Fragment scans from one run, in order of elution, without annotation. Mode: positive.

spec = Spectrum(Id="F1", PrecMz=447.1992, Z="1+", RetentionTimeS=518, msms=[(191.1063, 2), (281.1522, 2), (285.1471, 2), (309.1492, 3), (313.1438, 3), (323.1659, 2), (327.1577, 3), (337.1807, 3), (341.1764, 3), (351.1963, 3), (355.1544, 4), (355.1910, 4), (365.1721, 2), (365.2119, 2), (369.1707, 3), (369.2057, 3), (373.2026, 2), (383.2226, 3), (387.1810, 3), (387.2240, 4), (397.2000, 2), (403.2059, 4), (411.1778, 3), (411.2180, 3), (415.1713, 6), (415.2140, 3), (429.2299, 4), (447.1949, 100)])

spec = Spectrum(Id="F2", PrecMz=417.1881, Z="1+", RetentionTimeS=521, msms=[(191.1059, 3), (269.1518, 3), (271.1679, 3), (279.1362, 3), (283.1678, 2), (297.1117, 2), (297.1834, 3), (307.1306, 2), (307.1686, 3), (311.1631, 3), (311.2000, 4), (315.1582, 2), (325.1432, 3), (325.1783, 2), (339.1578, 4), (339.1945, 5), (343.1521, 3), (343.1906, 3), (357.1694, 6), (357.2061, 4), (371.2204, 3), (373.1983, 4), (381.2067, 2), (385.1614, 5), (385.1988, 4), (399.2161, 4), (407.9950, 2), (417.1850, 100)])

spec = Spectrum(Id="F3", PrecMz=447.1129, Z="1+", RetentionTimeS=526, msms=[(123.0797, 1), (149.0953, 1), (161.0947, 1), (201.1259, 1), (277.1219, 1), (309.1490, 1), (309.1845, 1), (313.1781, 1), (323.1633, 1), (323.1989, 1), (327.1950, 1), (337.1426, 1), (337.1789, 1), (355.1534, 1), (355.1898, 1), (369.1695, 1), (369.2062, 1), (373.2009, 1), (387.1829, 1), (397.2012, 1), (401.2410, 1), (403.2080, 1), (411.1774, 1), (415.1680, 1), (415.2110, 1), (429.2270, 1), (432.0928, 1), (447.1126, 100)])

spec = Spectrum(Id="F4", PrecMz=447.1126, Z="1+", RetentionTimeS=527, msms=[(309.1487, 1), (355.1896, 1), (369.2067, 1), (415.1668, 1), (415.2107, 1), (432.0932, 1), (447.1127, 100)])

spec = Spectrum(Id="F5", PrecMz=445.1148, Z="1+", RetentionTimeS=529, msms=[(385.2004, 1), (413.1939, 1), (430.0905, 1), (445.1150, 100)])

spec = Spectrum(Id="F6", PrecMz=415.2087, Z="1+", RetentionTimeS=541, msms=[(159.1159, 2), (189.1265, 2), (267.1382, 2), (271.1308, 2), (277.1580, 2), (281.1536, 2), (295.1330, 3), (295.1693, 3), (313.1817, 2), (323.1654, 4), (327.1591, 2), (337.1801, 5), (337.2162, 3), (341.1747, 3), (351.1954, 3), (355.1541, 4), (355.1914, 7), (355.2285, 2), (369.2038, 3), (369.2433, 2), (371.2202, 2), (383.1475, 2), (383.1843, 6), (383.2224, 3), (397.2016, 2), (397.2360, 2), (408.0041, 2), (415.2098, 100)])

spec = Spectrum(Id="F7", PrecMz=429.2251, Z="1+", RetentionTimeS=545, msms=[(137.0946, 43), (187.1097, 47), (213.1616, 68), (245.1146, 42), (267.1732, 41), (297.1811, 42), (299.1976, 62), (309.1457, 53), (309.1815, 66), (323.1993, 51), (333.2200, 48), (337.1775, 79), (337.2152, 56), (341.1722, 38), (351.1927, 96), (351.2312, 50), (355.1888, 63), (361.2122, 39), (369.1686, 49), (369.2068, 100), (379.2266, 51), (383.2191, 59), (393.2404, 41), (397.1618, 88), (397.1995, 82), (397.2390, 37), (411.2127, 56), (411.2522, 78)])

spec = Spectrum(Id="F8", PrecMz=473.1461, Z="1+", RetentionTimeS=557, msms=[(99.0513, 1), (109.1001, 1), (121.1003, 1), (135.0805, 1), (149.1321, 1), (155.0688, 1), (159.0790, 1), (214.1583, 1), (238.8840, 1), (249.3142, 1), (253.1577, 1), (297.1455, 1), (310.3102, 1), (325.1783, 1), (335.2003, 1), (349.1770, 1), (367.1900, 1), (380.8027, 1), (395.2221, 1), (397.2059, 1), (402.0598, 1), (413.2307, 1), (427.2433, 1), (437.1915, 1), (441.1888, 1), (458.1239, 1), (460.6561, 1), (473.1478, 100)])

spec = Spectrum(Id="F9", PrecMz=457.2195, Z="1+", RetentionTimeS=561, msms=[(94.9662, 1), (109.1008, 2), (133.1012, 2), (135.0810, 1), (142.8949, 1), (173.0965, 1), (185.0949, 1), (204.0189, 1), (217.1238, 2), (241.1227, 1), (247.1706, 1), (269.1548, 2), (283.1718, 3), (309.1877, 1), (316.2645, 3), (323.1679, 2), (351.1967, 1), (365.1763, 2), (365.2133, 3), (379.2292, 4), (381.2077, 2), (397.2014, 2), (397.2401, 3), (407.2217, 2), (413.2324, 4), (425.1945, 3), (439.2509, 2), (457.2152, 100)])

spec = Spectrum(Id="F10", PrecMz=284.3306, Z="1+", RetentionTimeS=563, msms=[(264.0567, 1), (269.1325, 1), (284.3300, 100)])

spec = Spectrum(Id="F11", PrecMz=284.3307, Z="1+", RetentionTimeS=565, msms=[(81.0697, 1), (123.1162, 1), (141.1266, 1), (151.1478, 1), (210.1560, 1), (231.2103, 1), (249.2204, 1), (264.0556, 1), (268.0519, 1), (284.3301, 100)])

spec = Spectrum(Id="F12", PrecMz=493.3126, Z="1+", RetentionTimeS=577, msms=[(59.9904, 5), (72.0809, 4), (88.0210, 39), (114.0362, 7), (116.0522, 100), (117.0556, 5), (118.0483, 6), (362.0021, 5), (372.0237, 3), (380.0063, 9), (390.0340, 7), (401.0506, 6), (401.9740, 8), (403.9917, 10), (419.0626, 4), (421.0193, 4), (421.9466, 3), (423.0296, 12), (425.0471, 8), (427.0619, 17), (457.2182, 7), (459.0347, 3), (493.3153, 54)])

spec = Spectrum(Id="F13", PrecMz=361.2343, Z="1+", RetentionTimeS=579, msms=[(54.9561, 2), (102.0848, 3), (119.0848, 3), (185.1326, 3), (189.0917, 3), (191.1069, 3), (195.1159, 3), (199.1116, 3), (199.1867, 2), (213.0897, 3), (237.1284, 3), (241.1245, 4), (255.1755, 3), (257.1526, 4), (269.1915, 3), (269.3040, 4), (283.1330, 3), (283.1699, 4), (296.1194, 2), (297.1478, 4), (301.1819, 5), (301.2175, 3), (311.1639, 6), (315.1975, 3), (329.1757, 6), (329.2120, 3), (333.1838, 4), (361.2353, 100)])

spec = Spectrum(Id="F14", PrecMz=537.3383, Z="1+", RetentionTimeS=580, msms=[(64.0380, 1), (66.9377, 1), (123.0795, 2), (192.9018, 1), (210.0161, 2), (255.8033, 1), (281.2948, 3), (282.2780, 12), (285.1094, 2), (299.3048, 2), (311.9951, 1), (318.8748, 1), (338.7456, 2), (383.1842, 2), (405.2611, 1), (482.5757, 2), (493.2955, 2), (498.3187, 1), (501.2497, 5), (528.0037, 3), (537.3412, 100)])

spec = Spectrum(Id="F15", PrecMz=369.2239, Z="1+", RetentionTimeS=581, msms=[(133.0644, 1), (265.8143, 1), (281.1539, 1), (295.1326, 1), (295.1703, 1), (309.1496, 1), (309.1858, 2), (319.1719, 1), (323.2037, 1), (324.3247, 2), (337.1816, 1), (351.1959, 1), (351.2354, 1), (360.0013, 1), (369.2253, 100)])

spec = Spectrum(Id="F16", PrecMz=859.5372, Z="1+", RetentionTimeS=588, msms=[(859.5353, 100)])

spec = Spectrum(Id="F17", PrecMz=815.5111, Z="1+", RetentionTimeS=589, msms=[(815.5089, 100)])

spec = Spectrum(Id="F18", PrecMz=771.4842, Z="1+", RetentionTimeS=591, msms=[(771.4838, 100)])

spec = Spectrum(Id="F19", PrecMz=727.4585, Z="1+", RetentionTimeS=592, msms=[(727.4584, 100)])

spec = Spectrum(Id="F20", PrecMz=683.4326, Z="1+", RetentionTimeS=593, msms=[(683.4319, 100)])

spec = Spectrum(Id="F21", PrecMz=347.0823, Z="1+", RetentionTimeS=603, msms=[(64.0227, 1), (81.0988, 1), (83.0495, 1), (133.0719, 1), (141.8182, 1), (145.0996, 1), (151.1109, 3), (157.0994, 2), (160.0449, 1), (172.9257, 1), (176.0072, 1), (185.0247, 1), (206.0323, 1), (237.1624, 2), (251.1414, 1), (268.7025, 1), (272.7832, 2), (283.1692, 2), (315.1934, 3), (335.9966, 4), (338.0118, 2), (347.0807, 100)])

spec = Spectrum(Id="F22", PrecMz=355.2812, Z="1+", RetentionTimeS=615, msms=[(354.3722, 1), (355.2454, 16), (355.2799, 100)])

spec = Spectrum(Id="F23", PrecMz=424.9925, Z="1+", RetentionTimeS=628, msms=[(61.9037, 1), (81.0688, 1), (119.8833, 1), (127.9774, 1), (128.0359, 1), (140.0170, 2), (157.0985, 2), (196.1754, 1), (229.8402, 2), (247.1500, 2), (280.2137, 1), (281.1324, 2), (357.1443, 7), (365.1902, 5), (382.9471, 3), (403.4958, 1), (424.9920, 100)])

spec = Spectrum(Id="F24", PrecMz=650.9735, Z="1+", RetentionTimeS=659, msms=[(163.1120, 11), (170.9628, 10), (196.9960, 13), (198.9933, 14), (237.0915, 14), (264.1515, 14), (276.9059, 11), (320.1566, 10), (334.1718, 20), (345.0285, 18), (349.1927, 22), (352.9346, 18), (354.9366, 11), (372.0907, 13), (401.0751, 13), (413.0876, 14), (415.0848, 33), (428.1124, 17), (430.1087, 37), (433.0598, 26), (487.1255, 19), (489.1226, 29), (512.9860, 100), (514.9842, 40), (541.0543, 18), (543.0620, 10), (569.0450, 14), (571.0533, 9)])

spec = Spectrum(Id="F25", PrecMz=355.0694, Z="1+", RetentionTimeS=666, msms=[(73.0445, 5), (73.0486, 4), (91.0545, 82), (91.0603, 38), (93.0337, 2), (109.0648, 4), (114.0701, 30), (114.0782, 9), (266.9967, 3), (268.9773, 39), (285.0085, 100), (286.9878, 35), (303.0192, 65), (304.9978, 6), (339.0369, 4), (355.0702, 96)])

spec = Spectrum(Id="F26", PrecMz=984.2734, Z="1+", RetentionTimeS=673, msms=[(91.0567, 42), (114.0729, 13), (149.0443, 23), (167.0546, 88), (168.0564, 19), (169.0526, 16), (221.0858, 13), (225.0421, 46), (226.0440, 19), (227.0415, 19), (239.0939, 92), (240.0952, 37), (241.0905, 45), (285.0096, 15), (299.0602, 100), (300.0598, 66), (301.0585, 77), (302.0587, 30), (346.9744, 19), (355.0681, 33), (356.0688, 28), (357.0675, 37), (358.0706, 15), (359.0270, 87), (360.0284, 50), (361.0248, 98), (362.0246, 30), (417.0379, 19)])

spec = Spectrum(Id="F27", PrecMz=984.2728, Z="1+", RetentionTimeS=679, msms=[(91.0566, 36), (149.0441, 23), (167.0546, 89), (168.0558, 19), (169.0517, 18), (221.0838, 13), (225.0422, 51), (226.0435, 22), (227.0400, 19), (239.0938, 88), (240.0937, 30), (241.0913, 51), (299.0604, 100), (300.0607, 62), (301.0578, 84), (302.0589, 20), (303.0216, 12), (344.9780, 13), (346.9759, 13), (355.0685, 27), (356.0698, 24), (357.0655, 32), (359.0268, 67), (360.0269, 56), (361.0262, 75), (362.0259, 29), (363.0213, 20), (417.0386, 15)])

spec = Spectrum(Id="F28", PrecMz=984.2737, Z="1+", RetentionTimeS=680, msms=[(91.0567, 37), (149.0434, 20), (167.0547, 78), (168.0541, 16), (169.0506, 18), (225.0421, 46), (226.0429, 21), (227.0378, 20), (239.0940, 96), (240.0943, 43), (241.0906, 41), (287.0059, 12), (299.0602, 100), (300.0609, 54), (301.0575, 94), (302.0587, 21), (344.9739, 13), (345.9747, 13), (346.9734, 16), (355.0679, 26), (356.0696, 18), (357.0676, 36), (359.0263, 64), (360.0266, 52), (361.0246, 83), (362.0254, 27), (363.0219, 16), (417.0333, 11)])

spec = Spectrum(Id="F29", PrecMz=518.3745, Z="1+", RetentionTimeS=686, msms=[(305.1289, 4), (361.1912, 100), (417.2535, 84), (473.3157, 29)])

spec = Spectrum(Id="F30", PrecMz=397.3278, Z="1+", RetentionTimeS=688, msms=[(85.0950, 2), (93.9475, 2), (101.9087, 2), (125.8797, 3), (152.0274, 3), (182.8456, 2), (203.0570, 2), (206.1007, 2), (206.1565, 2), (209.7939, 3), (212.2703, 2), (213.1898, 3), (217.0471, 2), (231.2501, 2), (233.8829, 2), (248.1590, 3), (248.2817, 2), (337.1405, 3), (379.3125, 49), (397.3275, 100)])

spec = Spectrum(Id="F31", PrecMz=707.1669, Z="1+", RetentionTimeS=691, msms=[(61.9037, 3), (78.0279, 3), (85.0279, 3), (93.8627, 3), (95.9197, 3), (99.9950, 3), (111.9383, 3), (113.8494, 3), (117.0793, 4), (124.1056, 3), (125.8776, 3), (138.0231, 4), (140.1122, 3), (157.0382, 3), (213.7922, 4), (214.8273, 3), (263.9595, 4), (291.0475, 3), (343.8072, 4), (474.5641, 3), (479.2586, 3), (507.5372, 3), (586.5480, 3), (608.1891, 3), (691.3338, 3), (707.1659, 100)])

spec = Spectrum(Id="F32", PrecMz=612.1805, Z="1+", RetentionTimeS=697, msms=[(91.0568, 42), (114.0728, 15), (149.0443, 10), (167.0547, 28), (221.0834, 9), (239.0941, 54), (240.0949, 19), (241.0908, 25), (268.9772, 8), (270.9751, 7), (285.0081, 19), (286.0088, 8), (287.0095, 13), (299.0606, 39), (300.0613, 18), (301.0581, 33), (303.0186, 12), (305.0178, 9), (346.9727, 8), (355.0686, 60), (356.0694, 38), (357.0666, 100), (373.0782, 13), (374.0791, 8), (375.0770, 21), (417.0328, 9), (418.9940, 6), (420.9917, 20)])

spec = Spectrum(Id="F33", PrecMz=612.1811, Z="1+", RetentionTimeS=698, msms=[(91.0568, 40), (114.0728, 13), (149.0443, 8), (167.0547, 30), (221.0834, 9), (239.0941, 58), (240.0948, 18), (241.0911, 26), (268.9775, 9), (270.9745, 8), (285.0082, 20), (286.0095, 9), (287.0093, 15), (299.0606, 36), (300.0610, 17), (301.0583, 32), (303.0193, 13), (305.0179, 10), (346.9726, 8), (355.0687, 60), (356.0695, 36), (357.0666, 100), (373.0785, 12), (374.0798, 8), (375.0769, 20), (417.0338, 10), (418.9929, 7), (420.9916, 22)])

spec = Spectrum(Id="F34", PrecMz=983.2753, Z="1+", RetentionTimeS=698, msms=[(91.0567, 34), (149.0440, 18), (167.0550, 78), (168.0538, 19), (169.0509, 14), (221.0830, 10), (225.0425, 36), (226.0438, 22), (227.0203, 12), (239.0943, 91), (240.0947, 39), (241.0917, 22), (281.0499, 10), (285.0086, 16), (299.0609, 100), (300.0609, 60), (301.0582, 45), (302.0572, 14), (344.9755, 13), (355.0680, 28), (356.0692, 26), (357.0672, 26), (358.0673, 13), (359.0271, 81), (360.0278, 54), (361.0243, 54), (362.0250, 22), (416.0365, 11)])

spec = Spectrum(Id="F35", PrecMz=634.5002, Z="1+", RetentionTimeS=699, msms=[(82.0904, 2), (91.9882, 2), (116.1491, 2), (159.8993, 2), (171.0752, 2), (211.0040, 2), (266.1710, 10), (281.1701, 12), (284.1946, 2), (319.0018, 2), (322.7374, 2), (371.1657, 3), (372.1639, 2), (376.3166, 78), (419.2791, 2), (478.0464, 2), (634.4977, 100)])

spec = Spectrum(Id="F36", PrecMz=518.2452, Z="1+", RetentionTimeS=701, msms=[(336.3245, 12), (368.3503, 16), (376.3170, 100), (390.3325, 55)])

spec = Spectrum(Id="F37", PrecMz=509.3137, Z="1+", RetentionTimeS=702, msms=[(63.0940, 4), (64.8958, 3), (66.8988, 3), (73.0146, 4), (86.0154, 4), (91.1269, 3), (101.9057, 4), (139.1315, 6), (162.8763, 4), (185.7802, 4), (196.0228, 3), (254.2469, 10), (271.2746, 4), (282.2798, 11), (299.3044, 6), (313.8227, 3), (316.2293, 4), (370.3436, 4), (428.3326, 4), (509.3196, 100)])

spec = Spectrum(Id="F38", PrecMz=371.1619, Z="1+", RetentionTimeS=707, msms=[(56.0440, 1), (64.8950, 1), (74.8970, 1), (91.0568, 1), (119.8437, 1), (152.8526, 1), (182.1232, 1), (209.8421, 1), (302.1510, 1), (314.1908, 1), (328.2069, 2), (342.2251, 2), (356.2388, 3), (371.1614, 100)])

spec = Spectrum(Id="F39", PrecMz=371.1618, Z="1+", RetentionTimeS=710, msms=[(64.0089, 1), (82.0274, 1), (138.8704, 1), (150.9397, 1), (167.1356, 1), (277.8908, 1), (282.1819, 1), (300.8194, 1), (342.2220, 3), (356.2388, 3), (371.1611, 100)])

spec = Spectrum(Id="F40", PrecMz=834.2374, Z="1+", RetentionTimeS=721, msms=[(91.0568, 24), (114.0729, 10), (149.0442, 15), (167.0547, 55), (221.0833, 16), (225.0422, 29), (239.0939, 70), (240.0947, 22), (241.0907, 21), (268.9774, 9), (285.0080, 19), (299.0605, 100), (300.0610, 37), (301.0578, 40), (303.0192, 12), (344.9729, 11), (346.9743, 11), (355.0682, 72), (356.0690, 38), (357.0669, 57), (359.0266, 39), (360.0280, 20), (361.0241, 27), (373.0800, 16), (375.0753, 15), (415.0359, 11), (417.0345, 11), (418.9934, 8)])

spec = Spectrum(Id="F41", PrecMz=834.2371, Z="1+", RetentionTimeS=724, msms=[(91.0568, 32), (114.0728, 9), (149.0443, 17), (167.0548, 61), (221.0833, 14), (225.0421, 31), (239.0941, 85), (240.0947, 24), (241.0912, 20), (268.9770, 9), (285.0078, 19), (299.0606, 100), (300.0610, 39), (301.0582, 42), (303.0188, 14), (344.9749, 13), (346.9736, 8), (355.0687, 78), (356.0690, 41), (357.0669, 51), (359.0270, 45), (360.0271, 23), (361.0248, 28), (373.0789, 18), (375.0769, 11), (415.0353, 10), (417.0343, 12), (418.9923, 8)])

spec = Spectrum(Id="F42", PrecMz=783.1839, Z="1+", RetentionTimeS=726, msms=[(85.0137, 2), (101.8972, 1), (115.9357, 1), (119.8853, 1), (196.0211, 2), (224.0837, 1), (325.8532, 1), (350.2071, 1), (353.2017, 1), (572.8448, 1), (595.4557, 2), (733.0644, 1), (743.8126, 1), (783.1832, 100)])

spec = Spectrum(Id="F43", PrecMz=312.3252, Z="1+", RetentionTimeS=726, msms=[(102.0909, 1), (312.3259, 100)])

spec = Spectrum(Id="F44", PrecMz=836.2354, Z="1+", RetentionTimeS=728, msms=[(91.0568, 51), (149.0443, 25), (167.0549, 91), (168.0552, 21), (169.0514, 26), (225.0423, 37), (227.0381, 23), (239.0943, 100), (240.0949, 48), (241.0918, 54), (285.0064, 18), (287.0085, 21), (299.0606, 97), (300.0614, 67), (301.0584, 98), (302.0593, 29), (346.9735, 24), (355.0687, 60), (356.0687, 60), (357.0668, 96), (358.0671, 39), (359.0280, 32), (359.0670, 29), (360.0278, 31), (361.0252, 57), (362.0262, 24), (363.0215, 18), (375.0769, 28)])

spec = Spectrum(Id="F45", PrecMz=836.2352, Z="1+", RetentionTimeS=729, msms=[(91.0569, 37), (114.0730, 15), (149.0443, 20), (167.0547, 67), (168.0543, 22), (169.0509, 20), (225.0425, 28), (227.0390, 15), (239.0942, 88), (240.0952, 40), (241.0911, 55), (285.0090, 18), (299.0603, 81), (300.0613, 49), (301.0583, 91), (302.0591, 23), (303.0586, 14), (355.0690, 54), (356.0691, 50), (357.0667, 100), (358.0677, 35), (359.0288, 22), (359.0672, 28), (360.0280, 22), (361.0250, 53), (362.0257, 20), (375.0792, 19), (420.9923, 14)])

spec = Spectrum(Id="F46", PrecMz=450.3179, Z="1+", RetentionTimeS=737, msms=[(358.3061, 20), (360.3221, 99), (376.3177, 3), (404.3115, 10), (450.3174, 100)])

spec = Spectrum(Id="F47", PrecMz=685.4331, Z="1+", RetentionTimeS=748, msms=[(670.4062, 1), (685.4329, 100)])

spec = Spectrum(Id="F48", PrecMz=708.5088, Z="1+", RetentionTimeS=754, msms=[(67.9883, 4), (77.8891, 5), (85.0505, 5), (88.8915, 4), (91.9522, 5), (100.0596, 5), (144.9419, 5), (170.1379, 6), (187.1224, 4), (189.1849, 4), (219.1901, 4), (249.0881, 4), (302.2480, 4), (331.1438, 4), (334.7117, 5), (439.2023, 12), (495.2635, 96), (551.3260, 100), (607.3864, 44), (663.4582, 7), (681.8641, 5), (685.4136, 5), (692.7388, 4)])

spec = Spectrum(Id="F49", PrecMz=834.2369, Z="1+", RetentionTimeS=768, msms=[(91.0564, 25), (149.0437, 18), (167.0545, 52), (168.0545, 9), (169.0513, 10), (225.0414, 25), (227.0390, 10), (239.0939, 77), (240.0949, 16), (241.0908, 22), (268.9778, 13), (285.0091, 18), (286.0098, 12), (299.0607, 100), (300.0607, 28), (301.0589, 42), (344.9774, 12), (346.9749, 10), (355.0681, 70), (356.0699, 38), (357.0659, 55), (359.0271, 41), (360.0292, 15), (361.0262, 26), (373.0801, 16), (375.0784, 12), (415.0387, 10), (417.0354, 11)])

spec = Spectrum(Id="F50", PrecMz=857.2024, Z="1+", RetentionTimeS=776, msms=[(70.0078, 2), (77.9154, 2), (91.9342, 2), (130.9874, 2), (139.0285, 2), (183.8142, 2), (197.8302, 2), (211.9958, 2), (309.1327, 2), (369.7469, 2), (473.9183, 2), (474.5455, 2), (778.3371, 2), (837.2150, 2), (857.2010, 100)])

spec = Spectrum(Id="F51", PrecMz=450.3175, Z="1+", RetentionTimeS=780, msms=[(358.3068, 19), (360.3224, 100), (376.3176, 3), (404.3108, 9), (450.3176, 100)])

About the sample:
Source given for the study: environmental samples
Mass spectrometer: Q Exactive
Setting: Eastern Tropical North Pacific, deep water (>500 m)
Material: deep seawater dissolved organic matter
Project: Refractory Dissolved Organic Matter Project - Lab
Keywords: dissolved organic matter
Repository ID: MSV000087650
